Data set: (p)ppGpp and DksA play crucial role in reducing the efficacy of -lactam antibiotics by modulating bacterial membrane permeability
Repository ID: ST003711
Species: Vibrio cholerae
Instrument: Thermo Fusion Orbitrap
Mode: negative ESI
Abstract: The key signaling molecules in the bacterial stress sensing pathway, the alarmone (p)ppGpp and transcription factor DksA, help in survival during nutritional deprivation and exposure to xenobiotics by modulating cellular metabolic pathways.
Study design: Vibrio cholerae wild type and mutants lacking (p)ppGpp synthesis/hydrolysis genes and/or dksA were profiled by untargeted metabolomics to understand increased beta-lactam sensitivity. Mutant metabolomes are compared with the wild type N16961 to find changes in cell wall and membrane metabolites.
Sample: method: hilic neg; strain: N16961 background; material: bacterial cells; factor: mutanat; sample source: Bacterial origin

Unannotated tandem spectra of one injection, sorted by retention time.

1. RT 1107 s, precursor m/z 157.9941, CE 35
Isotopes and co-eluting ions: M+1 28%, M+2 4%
Very strong, over 60%: 59.0135
Strong, 25 to 60%: 60.0168
Weak, up to 5%: 136.9769

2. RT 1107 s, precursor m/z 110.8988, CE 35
Very strong, over 60%: 101.4828 61.6595 51.0749 54.8513 55.4069 89.9500

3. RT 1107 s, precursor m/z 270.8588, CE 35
Very strong, over 60%: 175.7921 59.0134 146.7420 96.2191 108.7652 57.1596 72.0891

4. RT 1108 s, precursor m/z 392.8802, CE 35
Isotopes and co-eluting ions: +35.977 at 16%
Very strong, over 60%: 59.0133
Strong, 25 to 60%: 156.9903 190.1999
Medium, 5 to 25%: 125.9779 133.0111

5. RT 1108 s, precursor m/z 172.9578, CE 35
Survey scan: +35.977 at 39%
Very strong, over 60%: 154.9469
Strong, 25 to 60%: 53.8082 144.7703 127.7065 69.0194 78.2392 79.8204 84.1293 76.7411 88.9007 50.3462 77.3217 59.8746

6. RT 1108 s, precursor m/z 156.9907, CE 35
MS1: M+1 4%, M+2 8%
Very strong, over 60%: 59.0135

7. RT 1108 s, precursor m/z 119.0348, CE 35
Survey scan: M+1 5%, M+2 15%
Very strong, over 60%: 59.0135

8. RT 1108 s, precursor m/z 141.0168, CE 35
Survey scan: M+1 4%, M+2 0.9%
Very strong, over 60%: 59.0135

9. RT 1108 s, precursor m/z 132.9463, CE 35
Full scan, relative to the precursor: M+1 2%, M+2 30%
Very strong, over 60%: 59.0135
Medium, 5 to 25%: 98.1533 70.0904 78.1453 54.5312 51.4132 70.8006 91.3673 63.9556 64.4485 89.3096

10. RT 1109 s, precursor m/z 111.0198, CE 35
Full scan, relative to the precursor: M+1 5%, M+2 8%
Very strong, over 60%: 111.0195
Strong, 25 to 60%: 73.2653 98.2706 80.1757 70.9453 80.6097 92.6420 71.1783

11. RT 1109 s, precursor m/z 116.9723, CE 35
Very strong, over 60%: 59.0134 73.0290 75.0083
Strong, 25 to 60%: 92.0154 99.9254

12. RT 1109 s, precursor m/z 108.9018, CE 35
Very strong, over 60%: 73.2060 103.3506 84.9555 91.9727 57.3250 87.3730 62.7269 64.9134 79.7008

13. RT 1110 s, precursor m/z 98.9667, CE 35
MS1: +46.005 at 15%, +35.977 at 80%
Very strong, over 60%: 60.9926
Strong, 25 to 60%: 59.0133
Medium, 5 to 25%: 58.4547 73.3804 66.8372 59.4893 84.5956

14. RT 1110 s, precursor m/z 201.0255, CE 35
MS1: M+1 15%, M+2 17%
Very strong, over 60%: 59.0135
Medium, 5 to 25%: 160.8219 174.0836 201.0234 51.0206 65.0143 175.0168 59.0239

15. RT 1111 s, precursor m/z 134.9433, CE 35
Very strong, over 60%: 59.0134
Strong, 25 to 60%: 70.9940 97.9497

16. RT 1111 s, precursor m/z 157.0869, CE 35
Very strong, over 60%: 59.0135

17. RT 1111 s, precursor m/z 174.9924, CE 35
Very strong, over 60%: 59.0135
Medium, 5 to 25%: 77.9434 172.9078 163.1830

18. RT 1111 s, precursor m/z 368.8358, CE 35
Very strong, over 60%: 150.0107 149.9985 61.6941 74.1889 185.3551 152.2638 148.0882

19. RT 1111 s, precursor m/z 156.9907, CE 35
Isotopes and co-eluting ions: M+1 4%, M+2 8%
Very strong, over 60%: 59.0135

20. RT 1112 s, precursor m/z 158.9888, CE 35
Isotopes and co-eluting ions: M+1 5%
Very strong, over 60%: 59.0135
Weak, up to 5%: 61.0176 60.0168

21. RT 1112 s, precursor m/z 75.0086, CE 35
Very strong, over 60%: 75.0082
Strong, 25 to 60%: 69.9989 56.7161 55.1724

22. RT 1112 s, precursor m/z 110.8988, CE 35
Very strong, over 60%: 68.1202 54.9920 73.8970

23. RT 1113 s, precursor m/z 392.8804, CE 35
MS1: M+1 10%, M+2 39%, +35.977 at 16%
Very strong, over 60%: 59.0133
Strong, 25 to 60%: 70.9345 118.9812 246.1581
Medium, 5 to 25%: 112.8920 143.1878 80.8987

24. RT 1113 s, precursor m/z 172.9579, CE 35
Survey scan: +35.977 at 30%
Very strong, over 60%: 154.9469 150.0169 150.0045
Strong, 25 to 60%: 166.9550 163.0490

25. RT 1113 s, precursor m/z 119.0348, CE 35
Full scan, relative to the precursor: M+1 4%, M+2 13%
Very strong, over 60%: 59.0135

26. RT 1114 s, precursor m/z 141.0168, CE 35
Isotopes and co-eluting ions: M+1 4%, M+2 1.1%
Very strong, over 60%: 59.0135

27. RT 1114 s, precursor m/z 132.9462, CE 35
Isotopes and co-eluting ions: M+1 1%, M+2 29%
Very strong, over 60%: 59.0135
Medium, 5 to 25%: 96.0953 67.5826 67.4514 54.5205 118.1689 123.6868 128.5436 83.5053

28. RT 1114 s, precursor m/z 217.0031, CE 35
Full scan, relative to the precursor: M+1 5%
Very strong, over 60%: 59.0135
Medium, 5 to 25%: 174.9917 78.1011 156.8131

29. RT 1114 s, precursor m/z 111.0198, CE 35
Very strong, over 60%: 111.0194
Strong, 25 to 60%: 103.5208

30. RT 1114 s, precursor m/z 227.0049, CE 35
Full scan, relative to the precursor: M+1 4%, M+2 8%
Very strong, over 60%: 59.0135
Medium, 5 to 25%: 166.9831 148.9726
Weak, up to 5%: 90.1091

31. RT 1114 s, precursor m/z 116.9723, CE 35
Very strong, over 60%: 59.0134
Strong, 25 to 60%: 73.0289 75.0082 83.9441

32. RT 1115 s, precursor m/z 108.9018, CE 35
Very strong, over 60%: 77.5719

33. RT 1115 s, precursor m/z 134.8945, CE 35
Very strong, over 60%: 134.8939 59.0135 107.0359 99.9250
Strong, 25 to 60%: 67.9316

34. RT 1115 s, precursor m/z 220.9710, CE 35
Very strong, over 60%: 59.0134 149.9985 166.9830 103.9974 197.0444
Strong, 25 to 60%: 84.0105

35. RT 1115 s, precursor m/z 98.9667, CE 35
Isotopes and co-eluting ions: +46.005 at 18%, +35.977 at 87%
Very strong, over 60%: 60.9926
Strong, 25 to 60%: 59.0133 77.3147 76.4979 63.0176 59.5156
Medium, 5 to 25%: 65.2451

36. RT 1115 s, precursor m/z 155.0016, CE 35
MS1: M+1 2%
Very strong, over 60%: 59.0135

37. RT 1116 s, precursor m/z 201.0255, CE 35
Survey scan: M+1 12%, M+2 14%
Very strong, over 60%: 59.0135
Strong, 25 to 60%: 173.5424
Medium, 5 to 25%: 77.2852 126.5101

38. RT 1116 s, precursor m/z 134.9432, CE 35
Very strong, over 60%: 59.0134
Strong, 25 to 60%: 61.0992 111.7264 52.3536 104.1982 72.8606 89.3068 99.4453 52.0832

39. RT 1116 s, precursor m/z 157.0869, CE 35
Very strong, over 60%: 59.0135

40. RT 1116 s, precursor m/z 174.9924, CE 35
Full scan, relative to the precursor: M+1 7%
Very strong, over 60%: 59.0135
Medium, 5 to 25%: 132.9814 169.2202 150.8698

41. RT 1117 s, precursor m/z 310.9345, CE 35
Very strong, over 60%: 59.0133 149.9975
Strong, 25 to 60%: 203.2027 209.9378 256.7286 128.8507

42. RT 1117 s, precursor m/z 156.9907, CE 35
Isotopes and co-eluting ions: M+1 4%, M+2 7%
Very strong, over 60%: 59.0135

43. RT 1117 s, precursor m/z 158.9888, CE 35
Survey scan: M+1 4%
Very strong, over 60%: 59.0135
Medium, 5 to 25%: 61.0176
Weak, up to 5%: 60.0169

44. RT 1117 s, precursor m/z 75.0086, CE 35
Very strong, over 60%: 75.0084
Strong, 25 to 60%: 65.7422 70.8011 57.4405

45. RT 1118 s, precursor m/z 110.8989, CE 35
Very strong, over 60%: 54.1354 62.9768 60.1979 58.5685 67.2351 83.1425 75.1618 50.3780

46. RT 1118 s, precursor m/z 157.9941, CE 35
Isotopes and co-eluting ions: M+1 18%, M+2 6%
Very strong, over 60%: 59.0135
Medium, 5 to 25%: 60.0169

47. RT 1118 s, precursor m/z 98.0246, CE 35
Very strong, over 60%: 90.4494 84.3130 78.2099 51.4210 63.4924

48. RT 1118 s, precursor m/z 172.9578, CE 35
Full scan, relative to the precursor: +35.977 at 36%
Very strong, over 60%: 154.9469
Strong, 25 to 60%: 140.8967 68.5919 58.0179 100.4739 60.1451 95.2518 68.5898 79.7236 61.6689 82.7315

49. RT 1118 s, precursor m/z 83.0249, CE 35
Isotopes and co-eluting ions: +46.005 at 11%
Very strong, over 60%: 72.0812 77.1086 54.8949 72.1003

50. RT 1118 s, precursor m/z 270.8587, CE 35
Very strong, over 60%: 55.4613 197.7438 209.9305 51.1126 253.3174 215.4188 70.1029 113.7831

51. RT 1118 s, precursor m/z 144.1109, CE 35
Very strong, over 60%: 61.9879 83.9315 144.1107 83.9288 93.1310 136.0233

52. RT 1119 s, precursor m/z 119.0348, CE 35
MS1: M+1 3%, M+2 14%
Very strong, over 60%: 59.0135

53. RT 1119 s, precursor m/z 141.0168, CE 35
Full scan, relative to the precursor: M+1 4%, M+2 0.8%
Very strong, over 60%: 59.0135

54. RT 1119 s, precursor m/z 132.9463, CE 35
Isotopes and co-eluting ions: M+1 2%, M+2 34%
Very strong, over 60%: 59.0134
Strong, 25 to 60%: 104.2428 113.8599 50.2623 91.4645
Medium, 5 to 25%: 118.4787 117.2232 87.5121 77.9017 102.4948

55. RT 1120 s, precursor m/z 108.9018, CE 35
Very strong, over 60%: 67.4198 61.1154 59.8409 66.0918 64.2687 81.5470

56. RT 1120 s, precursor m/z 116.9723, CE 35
Very strong, over 60%: 59.0134
Strong, 25 to 60%: 73.0290 55.0135 51.0889 56.8025 111.6439 70.7057 107.4580 90.4733 55.6503

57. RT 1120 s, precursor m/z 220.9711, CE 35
Very strong, over 60%: 59.0134
Strong, 25 to 60%: 115.0980 69.0397 71.9424

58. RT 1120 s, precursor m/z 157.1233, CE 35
Very strong, over 60%: 59.0135

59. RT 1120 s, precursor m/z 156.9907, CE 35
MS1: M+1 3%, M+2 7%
Very strong, over 60%: 59.0135

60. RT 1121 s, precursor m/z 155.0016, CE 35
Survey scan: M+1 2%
Very strong, over 60%: 59.0135
Weak, up to 5%: 76.9695

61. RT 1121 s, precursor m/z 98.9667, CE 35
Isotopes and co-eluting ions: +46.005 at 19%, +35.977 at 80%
Very strong, over 60%: 60.9926
Strong, 25 to 60%: 59.0133 60.0702
Medium, 5 to 25%: 62.0358

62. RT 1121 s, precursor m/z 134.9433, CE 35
Very strong, over 60%: 59.0135
Strong, 25 to 60%: 83.9015 91.8753

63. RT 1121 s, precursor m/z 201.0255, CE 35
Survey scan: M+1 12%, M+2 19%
Very strong, over 60%: 59.0135
Medium, 5 to 25%: 182.9702 195.0661 63.0166 57.0602 65.0697

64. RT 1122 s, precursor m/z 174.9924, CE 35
Very strong, over 60%: 59.0135
Medium, 5 to 25%: 50.5098 58.0182 79.1953 148.7619 94.4412 110.7447 109.6658 56.8183 93.7833

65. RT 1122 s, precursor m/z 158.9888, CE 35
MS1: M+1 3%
Very strong, over 60%: 59.0135
Medium, 5 to 25%: 61.0176 60.0167

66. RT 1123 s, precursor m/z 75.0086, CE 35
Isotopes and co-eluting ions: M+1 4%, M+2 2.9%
Very strong, over 60%: 75.0082
Strong, 25 to 60%: 66.0216 50.4834

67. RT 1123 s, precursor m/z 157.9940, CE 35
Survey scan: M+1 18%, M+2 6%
Very strong, over 60%: 59.0135
Medium, 5 to 25%: 60.0168

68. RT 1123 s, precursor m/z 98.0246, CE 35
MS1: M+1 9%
Very strong, over 60%: 92.0489 83.5331 73.1995 79.9732 68.1427 82.5321 77.0568 58.7992 57.3766 54.7242

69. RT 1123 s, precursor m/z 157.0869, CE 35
Very strong, over 60%: 59.0135

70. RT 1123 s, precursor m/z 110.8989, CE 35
Very strong, over 60%: 73.8652 60.9451 81.5637 63.2988 81.1393 77.5516 54.4692

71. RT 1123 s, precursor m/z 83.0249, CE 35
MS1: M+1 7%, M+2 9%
Very strong, over 60%: 61.1631 51.3045 66.4038 69.7826 63.2616 52.3640

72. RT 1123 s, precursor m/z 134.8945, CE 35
Very strong, over 60%: 134.8940 59.0134
Strong, 25 to 60%: 117.4778 53.6733 91.2781 63.5212 55.4227 115.7407 69.5889

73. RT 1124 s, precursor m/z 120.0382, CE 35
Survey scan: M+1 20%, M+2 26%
Very strong, over 60%: 59.0135
Medium, 5 to 25%: 60.0168

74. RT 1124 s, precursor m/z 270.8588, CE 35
Very strong, over 60%: 149.9764 149.9823 149.9884 190.9264 126.0220 98.0433

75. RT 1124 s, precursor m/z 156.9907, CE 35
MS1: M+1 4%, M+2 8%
Very strong, over 60%: 59.0135

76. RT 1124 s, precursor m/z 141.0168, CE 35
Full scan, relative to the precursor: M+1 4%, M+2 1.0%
Very strong, over 60%: 59.0135

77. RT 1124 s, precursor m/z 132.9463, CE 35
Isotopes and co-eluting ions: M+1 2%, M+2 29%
Very strong, over 60%: 59.0135
Medium, 5 to 25%: 59.0148 71.9953 129.9684 73.9389

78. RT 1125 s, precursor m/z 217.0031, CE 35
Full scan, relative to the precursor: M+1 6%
Very strong, over 60%: 59.0135
Strong, 25 to 60%: 174.9919
Weak, up to 5%: 52.9143 130.8959

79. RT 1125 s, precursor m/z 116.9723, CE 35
Very strong, over 60%: 59.0134
Strong, 25 to 60%: 73.0290 65.8814 63.9727 71.0499

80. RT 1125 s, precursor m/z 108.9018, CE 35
Very strong, over 60%: 73.3383 56.7099 55.8917 50.9629 54.1419 93.4794

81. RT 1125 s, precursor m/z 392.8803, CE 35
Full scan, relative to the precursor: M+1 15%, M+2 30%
Very strong, over 60%: 59.0135
Strong, 25 to 60%: 141.0163 156.9904
Medium, 5 to 25%: 204.1097 118.8843 50.9991 208.8833 128.9126 230.0446

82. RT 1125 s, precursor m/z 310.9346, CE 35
Very strong, over 60%: 59.0134
Strong, 25 to 60%: 149.9731 150.0102 53.9889 128.9511
Medium, 5 to 25%: 299.3627

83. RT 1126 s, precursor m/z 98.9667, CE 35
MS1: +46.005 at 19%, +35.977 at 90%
Very strong, over 60%: 60.9926
Strong, 25 to 60%: 79.8859
Medium, 5 to 25%: 59.0134 74.0209

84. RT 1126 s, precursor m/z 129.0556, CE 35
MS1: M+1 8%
Very strong, over 60%: 129.0552 61.7333

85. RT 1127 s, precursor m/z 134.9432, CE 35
Very strong, over 60%: 59.0133
Strong, 25 to 60%: 130.0085 91.8597 98.8644

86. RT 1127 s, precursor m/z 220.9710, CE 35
Very strong, over 60%: 59.0133
Strong, 25 to 60%: 73.0291 179.1379 115.0497 202.7887 147.9424 112.8871

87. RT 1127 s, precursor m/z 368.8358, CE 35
Very strong, over 60%: 132.9457
Strong, 25 to 60%: 150.0040 149.9973 115.0059 150.0100 102.9221 102.0540 103.0194

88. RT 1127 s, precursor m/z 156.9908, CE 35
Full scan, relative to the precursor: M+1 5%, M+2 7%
Very strong, over 60%: 59.0135

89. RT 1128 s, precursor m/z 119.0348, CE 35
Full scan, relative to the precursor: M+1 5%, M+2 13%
Very strong, over 60%: 59.0135

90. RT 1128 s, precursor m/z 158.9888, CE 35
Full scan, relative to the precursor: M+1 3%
Very strong, over 60%: 59.0135
Medium, 5 to 25%: 61.0175
Weak, up to 5%: 60.0168 59.0869 90.0264 60.9928 55.9283

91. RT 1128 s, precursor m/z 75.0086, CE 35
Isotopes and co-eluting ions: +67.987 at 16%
Very strong, over 60%: 75.0083
Strong, 25 to 60%: 51.1270 57.2504 60.5490 52.9583 59.4077
